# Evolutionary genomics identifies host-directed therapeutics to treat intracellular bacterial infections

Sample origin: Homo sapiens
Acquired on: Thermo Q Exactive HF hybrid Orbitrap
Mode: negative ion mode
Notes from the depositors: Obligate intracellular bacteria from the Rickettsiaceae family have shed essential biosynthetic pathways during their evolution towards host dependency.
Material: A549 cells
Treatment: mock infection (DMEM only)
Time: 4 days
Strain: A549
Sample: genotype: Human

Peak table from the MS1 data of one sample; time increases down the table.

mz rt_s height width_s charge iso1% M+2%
510.8814 478 1.5e5 9 - - -
578.8692 478 1.2e5 4 - - -
166.9750 478 2.1e5 6 - - -
442.8942 478 1.5e5 9 - - -
258.1459 479 5.3e5 3 1 11 -
394.8907 479 1.7e5 6 - - -
259.1299 481 5.7e5 3 1 13 -
203.0173 481 7.6e5 8 1 6 -
126.9049 481 7.0e5 7 - - -
305.0789 481 3.5e5 3 1 9 -
373.0663 481 1.2e5 2 1 9 -
112.9643 481 2.1e5 5 - - -
326.9032 482 1.0e5 8 - - -
285.1069 482 2.3e5 4 1 13 -
278.1146 482 1.3e5 5 1 16 -
91.0200 483 2.2e5 5 - - -
220.0074 483 1.1e5 4 - - -
261.0286 484 8.2e5 3 1 9 -
198.0496 484 7.5e5 3 1 6 -
175.9998 484 6.3e5 3 - - -
266.0375 484 2.0e5 4 - - -
113.0086 484 1.6e5 2 - - -
187.1088 484 1.6e5 3 - - -
63.9623 484 1.1e5 3 - - -
311.9747 484 1.1e5 3 - - -
235.0758 485 7.6e5 3 1 8 -
159.0466 485 6.0e5 3 - - -
420.1183 485 5.7e5 3 1 16 -
245.1143 485 5.4e5 3 1 11 -
173.0930 485 3.1e5 3 - - -
134.0472 485 2.7e5 12 1 10 -
349.1018 485 2.4e5 3 - - -
334.0247 485 2.3e5 4 - - -
268.0593 485 2.2e5 3 - - -
191.0495 485 2.0e5 3 - - -
276.1023 485 1.9e5 2 - - -
402.0119 485 1.6e5 4 - - -
156.0277 485 1.4e5 3 - - -
301.1518 485 1.1e5 2 - - -
188.0208 485 1.0e5 4 - - -
130.0509 485 1.4e6 3 1 4 -
258.1459 485 1.3e6 3 1 10 -
281.1143 485 1.2e6 3 1 13 -
277.9927 485 8.9e5 3 1 13 -
403.1650 485 5.1e5 3 1 14 -
140.9860 485 3.8e5 5 - - -
115.0036 485 3.4e5 4 - - -
105.0193 485 2.9e5 4 - - -
324.0538 485 2.5e5 3 1 16 -
274.9740 485 2.2e5 3 1 13 -
137.0339 485 2.1e5 4 - - -
117.0192 485 1.9e5 59 - - -
120.0124 485 1.9e5 5 - - -
321.0349 485 1.7e5 3 - - -
229.9372 485 1.6e5 5 - - -
400.1461 485 1.4e5 3 - - -
308.0985 485 1.1e5 3 - - -
271.0914 485 1.1e5 3 - - -
233.9706 485 1.1e5 4 - - -
143.0349 485 1.1e5 4 - - -
256.1303 485 1.1e5 3 - - -
89.0244 486 1.3e6 2 1 5 17
75.0087 486 2.5e5 43 - - -
144.9917 486 1.6e5 30 - - -
61.9883 486 9.8e5 4 - - -
113.0243 486 8.9e5 3 1 5 -
161.0455 486 7.9e5 3 1 6 -
425.0915 486 6.3e5 3 1 12 -
287.0522 486 6.0e5 3 1 12 -
102.9568 486 5.5e5 5 - - -
236.9895 486 4.9e5 3 - - -
211.0823 486 4.6e5 3 1 8 -
187.9418 486 3.9e5 4 - - -
232.9311 486 3.2e5 4 1 16 -
135.0580 486 3.1e5 3 - - -
177.0339 486 3.0e5 3 - - -
154.9656 486 2.9e5 3 - - -
134.9999 486 2.9e5 3 - - -
225.0616 486 2.8e5 5 1 9 -
111.0199 486 1.9e5 3 - - -
135.0347 486 1.9e5 3 - - -
112.9629 486 1.7e5 5 - - -
89.2764 486 1.3e5 3 - - -
239.0771 486 1.2e5 5 - - -
509.2733 486 1.2e5 3 1 29 -
282.1459 486 1.2e5 4 - - -
89.2782 486 1.1e5 3 - - -
374.1091 486 1.0e5 4 - - -
282.0427 486 1.0e5 4 - - -
215.1038 487 1.3e6 4 1 9 -
447.1358 487 7.3e5 3 1 18 -
196.0727 487 6.6e5 2 1 10 -
374.0942 487 4.8e5 3 1 15 -
179.0561 487 3.7e5 5 - - -
116.9285 487 3.1e5 17 - - -
165.0224 487 3.0e5 5 - - -
230.1146 487 2.8e5 2 - - -
113.0072 487 1.9e5 3 - - -
405.2355 487 1.7e5 2 - - -
274.1410 487 1.6e5 4 - - -
237.0875 487 1.5e5 2 - - -
172.9578 487 1.5e5 5 - - -
328.0484 487 1.4e5 4 - - -
374.9064 487 1.3e5 5 - - -
195.0509 487 1.2e5 5 - - -
497.1993 487 1.1e5 3 - - -
527.2094 487 1.0e5 2 - - -
80.9749 487 4.1e5 12 - - -
322.9139 487 2.7e5 6 - - -
262.0867 487 2.2e5 2 - - -
94.9950 487 1.5e5 11 - - -
135.0251 487 1.3e5 3 - - -
387.2250 487 1.1e5 2 - - -
89.0245 487 1.3e6 9 - - -
244.1303 487 1.1e6 3 1 9 -
126.9050 487 8.1e5 8 - - -
129.9757 487 2.8e5 9 - - -
254.9264 487 2.7e5 9 - - -
267.1463 487 2.7e5 3 1 16 -
390.9016 487 2.0e5 5 - - -
164.9570 488 5.7e5 10 - - -
215.0328 488 2.9e5 6 - - -
232.9444 488 2.7e5 9 - - -
300.9319 488 1.3e5 9 - - -
146.9659 489 1.4e5 5 - - -
217.0484 489 1.8e5 6 - - -
415.0352 489 1.3e5 2 - - -
325.0654 489 4.6e5 3 1 14 -
285.0729 489 2.4e5 3 1 12 -
393.0531 489 1.7e5 3 1 15 -
162.8390 490 1.3e5 5 - - -
160.8419 490 1.1e5 5 - - -
61.9883 490 6.1e5 4 - - -
90.9873 491 2.1e5 1 - - -
80.9749 491 4.2e5 4 - - -
102.9568 491 3.4e5 3 - - -
113.0083 491 1.2e5 4 - - -
82.9720 492 1.9e5 47 - - -
275.0540 492 7.9e5 3 1 7 30
191.0496 492 3.0e5 3 1 8 -
239.0772 492 1.6e5 3 - - -
277.0863 492 1.6e5 4 1 13 -
126.9050 493 7.0e5 5 - - -
235.0758 493 1.7e5 3 - - -
263.0707 494 3.4e5 3 1 10 -
208.0728 494 1.1e5 3 - - -
204.0877 494 1.1e5 3 - - -
244.1302 494 3.9e5 3 1 13 -
173.0931 494 1.6e5 3 - - -
203.0285 494 1.3e5 3 - - -
322.0132 494 1.2e5 4 - - -
248.0711 494 1.0e5 3 - - -
78.9590 495 8.1e5 2 - - -
176.0095 495 3.8e5 3 - - -
72.0091 495 1.1e5 3 - - -
178.0066 495 1.1e5 3 - - -
395.0661 495 1.1e5 3 - - -
259.0912 495 1.2e6 3 1 8 -
126.9049 495 7.7e5 12 - - -
61.9882 495 6.5e5 6 - - -
316.1514 495 4.3e5 3 1 17 -
238.0098 495 4.0e5 3 1 9 -
74.0247 495 2.9e5 3 - - -
327.0786 495 2.9e5 3 - - -
216.0278 495 2.2e5 3 - - -
258.9789 495 2.0e5 3 - - -
320.0129 495 1.6e5 4 - - -
305.9972 495 1.5e5 4 1 19 -
127.0012 495 1.3e5 4 - - -
302.1357 495 1.0e5 3 - - -
134.8652 495 1.0e6 11 - - -
430.1567 495 5.6e5 3 1 15 -
252.0254 495 4.2e5 3 1 7 66
136.8630 495 3.7e5 11 - - -
230.0435 495 3.2e5 3 - - -
308.1252 495 2.2e5 3 1 17 -
418.1123 495 1.5e5 3 - - -
289.0678 496 1.2e6 3 1 10 -
357.1044 496 6.9e5 4 1 14 4
423.0911 496 4.9e5 3 1 18 25
374.0942 496 3.9e5 3 1 12 -
271.0573 496 1.6e5 3 - - -
193.0651 496 1.6e5 3 - - -
445.1189 496 1.3e5 3 - - -
311.0985 496 1.2e5 4 - - -
171.0774 496 5.1e5 3 1 9 -
267.0987 496 3.3e5 3 1 12 -
244.9598 496 1.6e5 6 - - -
401.0597 496 1.2e5 3 - - -
168.9438 496 1.1e5 10 - - -
185.0066 497 1.4e5 5 - - -
78.9590 497 1.2e6 4 - - -
138.9706 497 5.5e5 2 - - -
90.9873 497 2.5e5 3 - - -
230.9441 497 2.2e5 11 - - -
178.9726 498 4.2e5 10 - - -
246.9600 498 1.1e5 10 - - -
222.9778 498 7.2e5 4 - - -
302.0105 498 4.2e5 3 1 7 -
208.9621 498 2.5e5 8 - - -
190.0178 498 6.3e5 4 - - -
112.0403 498 4.1e5 4 1 6 -
190.9515 498 1.0e5 4 - - -
78.9590 500 9.3e5 7 - - -
421.1019 500 1.9e5 4 - - -
368.0592 500 1.5e5 3 - - -
256.9909 500 1.4e5 3 - - -
289.0265 500 1.3e6 5 1 6 10
245.0212 500 2.8e5 5 - - -
311.0082 500 1.4e5 4 - - -
143.0461 500 1.3e6 5 1 5 -
159.0774 500 1.2e6 4 1 6 -
360.0872 500 1.1e6 3 1 15 4
355.0752 500 9.5e5 4 1 10 7
309.1092 500 9.3e5 5 1 14 -
296.9923 500 1.5e5 4 - - -
199.0159 500 1.4e5 5 - - -
215.0075 501 5.7e5 6 - - -
275.0108 501 2.4e5 5 - - -
407.0859 501 1.2e5 4 - - -
295.0935 502 1.0e6 3 1 13 -
240.0295 502 3.3e5 6 - - -
315.0963 502 2.8e5 3 - - -
381.1449 502 2.5e5 3 - - -
132.9851 502 2.2e5 4 - - -
173.0931 502 1.7e5 3 - - -
305.0449 502 1.6e5 5 - - -
302.1358 502 1.5e5 6 - - -
239.0804 502 1.2e5 3 - - -
271.9565 502 1.2e5 5 - - -
334.0713 502 1.1e5 3 - - -
135.0184 502 1.6e5 5 - - -
179.0377 502 1.0e5 6 - - -
236.0775 502 2.3e5 3 - - -
176.9930 502 1.3e5 1 - - -
177.0249 502 1.0e5 5 - - -
115.0036 503 6.2e5 5 1 6 -
219.9549 503 2.5e5 4 - - -
337.0441 503 1.4e5 4 - - -
232.9441 503 1.3e5 10 - - -
248.9604 503 1.2e5 11 - - -
288.1202 503 1.1e5 3 - - -
74.0247 503 1.0e5 4 - - -
260.9583 503 1.0e5 3 - - -
61.9882 503 1.1e6 6 - - -
80.9749 503 4.4e5 50 - - -
179.0560 503 2.8e5 5 - - -
359.1937 503 2.7e5 3 - - -
395.1704 503 2.0e5 3 - - -
215.0327 503 1.6e5 4 - - -
346.1620 503 1.2e5 3 - - -
192.0336 503 1.1e5 3 - - -
260.1252 503 1.0e5 3 - - -
248.0710 504 1.8e5 3 - - -
221.9028 504 1.2e5 12 - - -
379.0914 504 1.1e5 3 - - -
89.0244 504 1.3e6 12 - - -
267.0987 504 3.7e5 3 1 14 -
91.0193 504 2.5e5 7 - - -
284.0476 504 1.2e5 3 - - -
494.1283 505 4.7e5 3 1 16 95
516.1570 505 4.0e5 2 1 19 -
211.0012 505 2.9e5 4 - - -
560.1767 505 2.5e5 3 1 24 -
382.1358 505 2.0e5 3 1 16 -
332.1464 505 1.7e5 3 - - -
564.1162 505 1.1e5 3 - - -
518.1738 505 1.1e5 3 - - -
548.1001 505 1.0e5 3 - - -
445.1312 505 1.3e6 3 1 16 5
480.1125 505 3.2e5 4 1 15 -
244.1302 505 1.2e6 3 1 11 -
280.1070 505 1.0e5 3 - - -
241.0116 506 1.9e5 3 - - -
377.0857 506 1.5e5 3 1 14 23
290.0882 507 2.0e5 9 1 14 -
160.0615 507 1.9e5 3 - - -
321.0493 507 1.2e5 8 - - -
326.0648 507 1.2e5 3 - - -
387.1151 507 1.0e5 3 - - -
196.0284 507 2.1e5 3 - - -
308.1252 508 4.2e5 3 1 14 -
315.1674 508 1.1e5 4 1 19 -
243.0986 509 1.3e6 3 1 11 -
189.0880 509 7.7e5 3 1 9 -
277.0696 509 4.7e5 3 1 10 33
241.0929 509 2.0e5 3 - - -
61.9883 509 7.6e5 11 - - -
160.8419 509 3.6e5 4 - - -
164.8360 509 1.1e5 5 - - -
162.8390 510 4.0e5 4 - - -
216.9284 510 1.9e5 9 - - -
154.9282 510 1.4e5 14 - - -
243.0275 510 2.3e5 5 - - -
193.0353 511 9.1e5 7 - - -
164.0386 511 4.4e5 3 - - -
230.0474 511 1.4e5 3 - - -
240.0763 512 7.4e5 3 1 7 5
292.0478 512 3.6e5 3 - - -
367.1670 512 1.9e5 3 - - -
308.0638 512 1.6e5 3 - - -
318.0191 512 1.5e5 3 - - -
167.0574 512 1.2e5 3 - - -
91.0003 512 1.1e5 17 - - -
171.0826 512 1.1e6 3 - - -
270.0658 512 5.0e5 3 1 5 -
208.0655 512 3.1e5 3 - - -
345.1852 512 2.5e5 3 - - -
359.0225 512 1.4e5 3 - - -
194.9464 513 1.8e5 19 - - -
265.0207 514 2.2e5 3 - - -
132.0821 514 2.0e5 2 - - -
366.2146 514 1.9e5 4 1 23 -
265.0942 514 1.5e5 3 - - -
345.1715 514 1.4e5 2 - - -
318.1576 514 1.3e5 2 - - -
181.0288 514 1.2e5 3 - - -
286.0679 514 1.1e5 3 - - -
243.0386 514 3.6e5 3 - - -
323.1892 514 3.3e5 2 - - -
304.0787 514 2.2e5 3 - - -
208.0518 514 1.9e5 3 - - -
313.1129 514 1.2e5 3 - - -
230.1145 514 1.3e6 3 1 13 -
318.1443 514 6.5e5 3 1 10 -
127.0512 514 6.4e5 3 1 12 -
270.0521 514 6.1e5 3 - - -
528.2047 514 4.1e5 3 - - -
213.0493 514 3.3e5 3 - - -
339.0867 514 2.8e5 3 1 13 -
337.0269 514 2.2e5 3 - - -
480.1126 514 2.0e5 3 - - -
291.1310 514 2.0e5 3 - - -
146.0591 514 1.7e5 3 - - -
244.1303 514 1.7e5 3 - - -
181.0385 514 1.3e5 4 - - -
135.0184 514 1.2e5 5 - - -
532.2295 514 1.2e5 2 - - -
391.1633 514 1.2e5 3 - - -
396.0874 514 1.1e5 2 - - -
248.0701 515 1.2e6 3 1 5 -
533.2361 515 1.1e6 3 1 24 -
323.1757 515 1.1e6 3 1 9 -
218.0806 515 1.0e6 3 1 7 -
300.1874 515 4.5e5 3 - - -
186.0698 515 4.1e5 3 - - -
322.1693 515 2.0e5 3 - - -
121.0294 515 1.6e5 72 - - -
262.0856 515 1.3e5 3 - - -
188.0669 515 1.2e5 3 - - -
295.1560 515 1.1e5 3 - - -
428.1410 515 1.2e6 3 1 18 -
131.0763 515 1.1e6 3 - - -
132.0825 515 5.7e5 3 - - -
132.0604 515 5.3e5 3 - - -
289.1041 515 3.8e5 2 - - -
233.1546 515 2.7e5 75 - - -
148.0806 515 2.2e5 3 - - -
130.0701 515 2.2e5 3 - - -
185.0066 515 1.8e5 4 - - -
171.0776 515 1.7e5 6 - - -
106.1034 515 1.5e5 3 - - -
131.0541 515 1.4e5 3 - - -
352.1887 515 1.3e5 3 - - -
406.1899 515 1.2e5 3 - - -
401.1186 515 1.2e5 3 - - -
628.1866 515 1.1e5 2 - - -
242.0798 516 1.2e6 3 1 6 -
354.0725 516 6.5e5 3 1 8 -
402.1648 516 3.7e5 3 - - -
360.1413 516 1.1e5 2 - - -
374.1568 516 1.1e5 2 - - -
580.2790 516 1.0e5 2 - - -
292.0722 516 2.5e5 4 - - -
370.0883 517 1.6e5 3 - - -
577.1652 517 6.0e5 3 1 19 -
343.9949 517 3.8e5 4 1 16 -
90.9873 517 2.6e5 9 - - -
599.1476 517 2.0e5 2 - - -
304.1058 517 1.5e5 4 - - -
90.9995 517 1.1e5 4 - - -
216.0511 518 3.9e5 3 - - -
284.0411 518 3.0e5 3 - - -
153.0003 518 2.8e5 3 - - -
343.0476 518 2.2e5 4 1 24 -
566.1134 518 1.8e5 2 - - -
75.5134 518 1.6e5 3 - - -
172.0614 518 1.3e5 4 - - -
75.5147 518 1.2e5 3 - - -
80.0160 518 9.0e5 3 - - -
80.0175 518 7.4e5 3 - - -
432.0546 518 2.1e5 3 - - -
80.2668 518 1.3e5 3 - - -
173.0090 518 1.2e5 4 - - -
71.2379 519 1.4e5 2 - - -
685.0960 519 1.1e5 3 - - -
110.0246 519 1.2e6 3 - - -
663.1143 519 7.5e5 2 1 25 -
414.9848 519 2.7e5 4 1 24 -
196.0614 519 2.7e5 3 - - -
